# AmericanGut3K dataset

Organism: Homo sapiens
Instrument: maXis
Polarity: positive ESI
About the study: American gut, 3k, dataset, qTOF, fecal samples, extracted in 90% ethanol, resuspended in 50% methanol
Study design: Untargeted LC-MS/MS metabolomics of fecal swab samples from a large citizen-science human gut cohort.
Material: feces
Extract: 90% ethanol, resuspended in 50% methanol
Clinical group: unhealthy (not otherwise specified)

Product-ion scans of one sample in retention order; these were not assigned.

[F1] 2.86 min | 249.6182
89.0584 8
124.9949 5
126.0472 5
139.0484 6
145.0161 22
148.0582 4
152.0601 5
161.0636 49
163.0277 19
174.0718 10
181.0400 7
183.0773 36
189.0451 18
196.0842 10
197.0860 4
205.0893 26
207.0536 31
218.0968 3
225.0623 5
227.1030 100
228.1056 7
233.0710 32

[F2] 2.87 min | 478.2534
89.0588 34
133.0848 38
177.1112 21
221.1369 8
249.1162 30
265.1630 4
371.2268 3
415.2532 4
459.2795 100
460.2825 22
461.2847 5
476.3059 57

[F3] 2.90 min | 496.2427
437.2353 51
438.2377 10
439.2383 4
496.2438 100

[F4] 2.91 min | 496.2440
437.2347 50
438.2354 10
439.2409 2
496.2448 100

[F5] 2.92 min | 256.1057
138.0319 15
139.0489 10
145.0176 7
147.0387 11
150.9657 8
160.0448 8
161.0662 24
173.0741 7
174.0704 14
178.9994 11
181.0031 10
182.0599 24
196.0850 14
205.0118 12
205.0902 23
207.0539 7
225.0875 11
227.1026 8
234.0952 12
235.0892 16
249.0387 14
256.1083 100

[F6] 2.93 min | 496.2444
437.2353 59
438.2381 12
496.2447 100

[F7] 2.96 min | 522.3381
87.0432 4
89.0587 39
133.0848 47
177.1111 23
221.1368 7
265.1633 5
271.1296 26
309.1903 4
503.3061 100
504.3095 22
505.3112 5
520.3326 90
522.3384 5

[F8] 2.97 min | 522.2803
89.0589 31
133.0850 37
177.1112 19
221.1368 8
265.1639 5
271.1298 27
309.1909 4
503.3060 100
504.3097 22
505.3114 5
520.3328 94

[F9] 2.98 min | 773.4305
249.1160 4
271.1298 100
272.1331 5
522.2823 12
522.7830 6
523.2830 3

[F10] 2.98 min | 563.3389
89.0591 20
133.0853 29
177.1106 14
221.1375 4
503.3061 100
504.3087 25
505.3125 7

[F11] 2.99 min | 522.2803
89.0588 45
133.0849 48
134.0884 3
177.1111 20
221.1376 7
265.1630 5
271.1297 21
309.1913 3
503.3060 100
504.3094 22
505.3125 5
520.3324 92

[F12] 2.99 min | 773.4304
249.1174 3
271.1305 100
272.1317 7
522.2819 11
522.7843 5

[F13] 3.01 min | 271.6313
139.0500 4
145.0175 17
152.0603 4
161.0650 29
163.0251 13
174.0733 8
181.0359 5
183.0747 17
189.0411 21
196.0835 13
205.0894 10
207.0548 39
208.0553 5
218.0977 11
227.1019 26
233.0703 34
240.1123 4
249.1162 100
251.0778 29

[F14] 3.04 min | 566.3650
89.0589 32
133.0851 33
177.1112 17
221.1376 5
265.1631 4
293.1427 20
547.3325 68
548.3352 17
549.3379 4
564.3591 100
566.3654 6

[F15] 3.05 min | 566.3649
87.0434 4
89.0588 39
133.0849 42
177.1111 16
221.1372 5
293.1431 19
547.3323 67
548.3355 17
549.3389 4
564.3591 100
566.3648 5

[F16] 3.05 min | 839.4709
271.1296 4
293.1432 100
294.1458 7
566.3077 15
566.8098 8

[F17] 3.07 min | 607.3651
89.0585 23
133.0850 27
177.1108 13
221.1371 5
265.1668 4
353.2151 3
503.3073 3
547.3311 100
548.3361 29
549.3342 5
605.2705 3

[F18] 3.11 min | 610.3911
89.0588 29
133.0850 30
177.1114 13
221.1374 4
315.1558 15
315.6577 4
591.3590 48
592.3625 13
593.3646 3
608.3857 100
610.3902 6

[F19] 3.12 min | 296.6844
80.0536 21
87.0432 4
89.0588 100
90.0625 4
102.0666 27
111.0724 6
124.0801 24
133.0851 90
134.0886 4
146.0930 9
155.0985 23
168.1066 3
177.1112 35
199.1252 4
221.1378 7

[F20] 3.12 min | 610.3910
89.0591 30
133.0851 30
177.1113 12
221.1371 4
315.1561 13
315.6577 4
591.3592 46
592.3619 13
608.3858 100
610.3917 7

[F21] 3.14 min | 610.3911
89.0587 27
133.0848 30
177.1111 13
221.1368 4
315.1556 7
591.3586 46
592.3617 13
608.3857 100
610.3902 6

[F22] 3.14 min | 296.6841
80.0538 18
87.0436 4
89.0590 100
90.0627 4
102.0667 26
111.0725 4
124.0801 23
133.0850 97
134.0890 5
146.0938 12
155.0988 26
168.1052 4
177.1119 35
199.1265 3
221.1392 7

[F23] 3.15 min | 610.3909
89.0589 24
133.0849 28
177.1110 11
221.1370 3
591.3588 47
592.3625 12
608.3848 100
610.3901 7

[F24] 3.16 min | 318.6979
80.0541 17
87.0430 5
89.0588 99
90.0624 4
102.0669 25
111.0727 5
124.0799 27
133.0851 100
134.0888 5
146.0931 13
155.0986 31
168.1065 4
177.1113 44
199.1245 8
221.1378 10

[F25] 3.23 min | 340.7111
80.0540 17
87.0432 5
89.0589 100
90.0621 5
102.0671 23
111.0717 6
124.0797 25
133.0848 90
134.0883 5
146.0929 12
155.0986 27
168.1065 4
177.1111 43
178.1144 4
199.1245 9
221.1380 9

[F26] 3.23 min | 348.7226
80.0540 10
87.0428 4
89.0588 100
90.0622 6
102.0664 14
124.0792 10
131.0688 3
133.0851 83
134.0892 3
144.0764 19
146.0940 5
155.0987 25
166.0899 14
168.1068 4
177.1112 46
188.1018 13
199.1242 11
221.1378 16
243.1515 6
265.1659 5
340.2090 11
347.1692 4

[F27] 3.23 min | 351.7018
87.0425 3
89.0587 100
90.0613 5
133.0848 62
134.0888 6
144.0762 70
166.0892 57
175.0951 4
177.1110 28
188.1027 38
210.1151 16
221.1358 9
232.1301 5
265.1633 4

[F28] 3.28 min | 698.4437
89.0588 19
133.0847 23
177.1109 8
679.4118 26
680.4136 8
696.4379 100
698.4465 8

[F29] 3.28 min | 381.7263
89.0587 100
90.0629 6
133.0851 95
134.0875 6
144.0763 43
166.0890 67
177.1115 35
188.1028 47
207.0535 7
210.1159 36
221.1372 14
232.1291 23
233.0686 6
254.1421 12
276.1550 8
277.0945 6
351.2018 8
359.1852 11
362.2234 11
362.7249 11
373.2133 67
373.7143 19

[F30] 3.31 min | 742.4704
87.0434 4
89.0588 24
133.0849 26
177.1108 9
723.4371 20
724.4431 7
740.4644 100
742.4728 8

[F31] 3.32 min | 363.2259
80.0542 16
87.0427 8
89.0589 100
102.0668 23
111.0716 5
124.0798 18
133.0849 94
134.0894 3
146.0930 12
155.0984 33
168.1059 5
177.1109 50
199.1250 9
221.1376 13

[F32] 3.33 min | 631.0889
141.0075 6
152.0246 9
169.0039 26
170.0349 6
171.0006 6
198.0312 62
199.0368 9
200.0249 8
214.0668 6
216.0819 5
384.0821 13
385.0843 9
386.0969 100
387.1055 16
388.0931 36
389.0975 6
416.0540 9
434.0636 65
435.0674 12
436.0582 19
627.3587 7
631.0875 25

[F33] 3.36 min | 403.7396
89.0589 100
90.0622 6
102.0669 6
133.0849 81
144.0766 35
155.0977 8
166.0896 55
177.1110 46
188.1029 55
199.1260 8
210.1155 35
221.1373 20
232.1288 29
243.1497 6
254.1421 17
265.1656 7
276.1542 8
384.2360 19
384.7376 14
395.2266 69
395.7293 20
396.2306 7

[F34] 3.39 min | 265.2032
88.0750 3
112.1108 1
198.1565 5
206.1711 2
207.1618 7
214.1689 1
215.1800 1
235.1738 18
236.1773 1
244.1793 27
245.1820 2
256.1991 2
265.2036 100

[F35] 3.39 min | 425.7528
87.0426 8
89.0589 100
133.0856 89
134.0873 10
144.0763 34
166.0895 40
177.1112 39
188.1027 42
199.1264 6
210.1156 32
221.1370 13
232.1298 28
243.1506 9
254.1418 13
394.1775 15
395.1823 10
403.2071 7
406.2494 17
406.7499 7
414.7654 7
417.2393 58
417.7410 25

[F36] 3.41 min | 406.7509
80.0539 11
87.0424 6
89.0588 91
90.0622 4
102.0666 18
111.0719 4
124.0794 19
131.0691 3
133.0846 100
134.0886 6
146.0935 11
155.0988 34
164.1039 4
168.1068 4
177.1111 58
178.1147 4
199.1248 16
221.1376 14

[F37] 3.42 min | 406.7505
80.0537 11
87.0425 5
89.0588 95
90.0627 4
102.0674 19
111.0734 5
124.0797 20
131.0693 3
133.0849 100
134.0884 9
146.0937 14
155.0985 43
164.1018 3
168.1043 5
175.0948 3
177.1110 54
178.1141 4
199.1240 17
221.1376 14
243.1497 4
265.1619 3

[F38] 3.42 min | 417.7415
80.0532 6
89.0589 100
90.0630 6
102.0665 4
124.0787 6
131.0688 5
133.0847 98
134.0867 10
144.0766 36
166.0891 58
175.0935 5
177.1114 46
178.1135 7
188.1033 43
199.1252 5
210.1175 17
221.1374 13
232.1282 14
254.1443 9
261.1283 5
406.7530 5
407.2480 5

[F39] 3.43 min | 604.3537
89.0579 21
133.0834 16
155.0699 19
156.0722 5
173.0802 61
174.0846 5
177.1107 7
217.1046 9
261.1310 12
262.1351 5
305.1614 5
349.1842 4
393.2109 4
459.2651 6
481.2559 4
569.3116 24
570.3231 5
587.3278 29
588.3318 6
589.3485 4
591.3647 4
604.3525 100

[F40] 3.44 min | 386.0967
80.0532 19
87.0421 19
89.0594 35
124.0810 14
125.0852 10
133.0845 48
141.0096 17
143.0066 13
146.0925 19
152.0249 21
169.0021 53
175.0562 17
177.1088 35
183.0954 12
189.0683 13
193.0550 11
198.0263 40
200.0282 16
248.9779 31
341.0931 13
384.2019 29
386.0958 100

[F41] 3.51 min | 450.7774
80.0543 9
87.0424 6
89.0588 92
90.0622 5
102.0669 13
111.0731 5
124.0793 17
131.0702 4
133.0848 100
134.0897 8
146.0933 9
155.0981 24
164.1026 3
168.1071 6
175.0941 4
177.1111 61
178.1149 4
199.1256 19
221.1377 25
243.1532 9
265.1656 6

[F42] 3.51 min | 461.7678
87.0427 10
89.0585 88
90.0632 4
102.0690 5
124.0798 8
133.0848 100
134.0873 5
144.0767 23
155.0971 15
166.0890 31
175.0959 5
177.1112 40
178.1160 6
188.1020 35
199.1255 10
210.1155 13
221.1384 25
232.1273 12
254.1412 9
265.1615 5
450.7787 5
461.7730 5

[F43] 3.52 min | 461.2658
80.0548 5
87.0424 12
89.0587 100
102.0673 15
124.0792 10
133.0854 95
134.0878 8
144.0753 22
146.0927 5
155.0981 10
166.0896 23
168.1035 5
177.1103 57
188.1029 35
199.1255 15
210.1163 19
221.1377 29
232.1281 9
243.1538 13
265.1655 8
450.2792 11
461.2671 8

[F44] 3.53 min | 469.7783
80.0541 10
87.0427 11
89.0589 100
102.0673 16
124.0793 17
127.1096 8
131.0699 8
133.0848 100
134.0880 6
144.0763 9
146.0945 6
155.0986 22
166.0901 11
177.1112 53
188.1028 13
199.1248 16
210.1153 11
221.1375 26
232.1274 7
265.1664 7
461.2666 23
461.7654 6

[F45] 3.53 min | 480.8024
80.0538 5
89.0590 100
102.0667 6
131.0678 6
133.0846 90
134.0889 6
144.0762 13
155.0983 13
166.0888 20
177.1111 60
178.1160 6
188.1025 20
199.1241 24
210.1160 10
221.1374 32
232.1295 10
243.1509 12
254.1417 6
265.1657 11
472.2906 7
479.2473 15
480.8029 5

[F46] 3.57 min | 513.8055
89.0587 100
133.0849 92
144.0767 29
166.0894 34
177.1104 53
188.1019 47
199.1270 14
210.1151 38
221.1369 26
232.1278 30
243.1529 10
254.1415 33
265.1653 9
276.1565 20
494.3040 20
502.8166 24
503.3159 18
505.2927 81
505.7948 50
506.2970 18
511.3335 10
513.8028 45

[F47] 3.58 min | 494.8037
80.0539 13
87.0428 9
89.0588 92
90.0627 4
102.0671 17
117.0900 4
124.0803 14
131.0680 5
133.0847 100
134.0882 7
146.0934 12
155.0987 31
164.1032 3
168.1050 5
175.0931 3
177.1113 72
178.1145 6
199.1245 22
221.1371 28
243.1503 8
265.1635 5
309.1881 3

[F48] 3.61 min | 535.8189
89.0590 92
133.0848 100
134.0881 10
144.0764 15
166.0901 20
177.1109 49
188.1024 26
193.0469 12
210.1143 21
221.1362 12
232.1288 25
254.1413 24
276.1559 15
516.3168 10
524.8280 29
525.3267 22
527.3071 87
527.8087 46
528.3057 12
533.3397 15
533.8447 12
535.8171 65

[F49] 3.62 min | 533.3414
89.0589 83
133.0848 100
134.0891 9
144.0762 19
166.0902 21
177.1103 55
188.1019 23
193.0485 15
210.1159 24
221.1372 20
232.1287 17
243.1497 11
254.1416 20
265.1642 9
276.1561 17
516.3106 17
516.8175 9
524.8273 53
525.3287 29
527.3056 75
527.8072 23
533.3417 14

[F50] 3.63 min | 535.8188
89.0587 96
133.0845 100
144.0766 19
166.0897 19
177.1108 69
188.1017 29
193.0495 23
210.1161 26
221.1365 29
232.1280 19
243.1516 10
254.1424 24
276.1550 17
524.8314 23
525.3301 19
525.8307 11
527.3071 78
527.8104 46
528.3057 15
533.3428 10
533.8416 11
535.8173 59

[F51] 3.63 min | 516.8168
80.0538 5
87.0428 13
89.0586 95
90.0615 8
102.0662 12
117.0895 5
124.0803 17
133.0847 100
134.0876 7
146.0921 7
155.0982 32
164.1031 4
175.0925 7
177.1117 71
178.1127 8
186.1172 4
193.0488 6
199.1246 25
221.1375 32
243.1493 13
265.1652 9
505.2938 4

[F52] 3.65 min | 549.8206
80.0538 7
87.0427 8
89.0587 100
102.0667 6
117.0899 6
124.0817 7
133.0846 95
134.0884 6
144.0763 17
155.0992 7
166.0895 25
177.1109 55
188.1021 24
199.1248 14
210.1152 18
221.1374 25
232.1302 14
243.1509 10
254.1417 14
265.1640 9
276.1560 8
549.8174 6

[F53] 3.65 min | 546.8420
87.0427 9
89.0589 90
117.0901 6
131.0689 6
133.0849 100
134.0892 8
144.0764 15
155.0987 11
166.0889 17
177.1111 66
188.1024 24
199.1255 15
210.1170 17
221.1375 39
232.1284 13
243.1501 13
254.1414 11
265.1640 17
538.3320 10
538.8303 8
545.2876 14
546.8391 12

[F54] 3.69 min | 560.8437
80.0542 8
87.0428 12
89.0587 79
90.0612 4
102.0668 10
124.0793 13
131.0690 5
133.0848 100
134.0885 7
146.0926 8
155.0981 23
168.1060 5
177.1116 62
178.1153 5
199.1254 27
221.1380 37
243.1529 14
265.1637 11
309.1907 5
549.3226 5
557.8284 5
558.3386 4

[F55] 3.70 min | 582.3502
80.0545 6
87.0428 10
89.0589 82
102.0673 9
124.0803 11
131.0685 7
133.0849 100
144.0773 6
146.0931 7
155.0982 16
177.1112 67
199.1243 24
210.1155 7
221.1380 35
243.1499 15
265.1655 13
571.3337 18
571.8354 12
579.3171 10
579.8442 21
580.3461 20
580.8475 7

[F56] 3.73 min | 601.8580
87.0422 11
89.0589 88
102.0664 11
124.0801 12
131.0689 9
133.0849 100
144.0768 7
155.0979 11
166.0892 9
177.1108 66
199.1243 20
221.1379 34
232.1287 7
243.1508 16
265.1657 12
590.8661 19
591.3716 14
593.3447 25
593.8453 18
599.3783 16
599.8822 10
601.8579 52

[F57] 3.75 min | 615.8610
87.0427 11
89.0590 93
124.0800 11
133.0850 100
144.0766 10
155.0987 8
166.0891 17
177.1112 62
178.1139 7
188.1026 16
199.1244 9
210.1152 15
221.1368 29
232.1284 19
243.1499 10
254.1403 13
265.1644 11
276.1559 5
397.2449 6
612.8834 14
613.3815 8
615.8586 9

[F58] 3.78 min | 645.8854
89.0587 36
133.0855 49
134.0897 6
144.0766 9
166.0888 8
177.1108 28
188.1010 5
210.1156 8
221.1365 10
232.1281 6
254.1420 5
276.1558 5
298.1668 4
634.8970 28
635.3971 20
635.8976 6
637.3724 36
637.8708 19
638.3762 9
643.4082 39
643.9112 31
645.8865 100

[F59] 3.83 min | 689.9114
89.0587 37
131.0691 4
133.0843 43
144.0771 7
166.0890 7
177.1109 23
188.1031 4
221.1362 10
254.1431 4
265.1642 3
276.1555 5
320.1790 3
678.9178 20
679.4221 18
679.9235 8
681.4014 25
681.9022 16
682.4037 11
682.9040 3
687.4331 46
687.9351 37
689.9131 100

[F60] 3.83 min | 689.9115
87.0423 5
89.0586 45
124.0796 4
133.0850 49
134.0896 4
144.0769 9
166.0893 7
177.1109 28
188.1027 7
221.1378 8
232.1301 5
254.1457 4
276.1539 5
678.9211 25
679.4191 14
679.9258 6
681.4001 19
681.9031 18
682.4061 7
687.4337 53
687.9344 32
689.9111 100
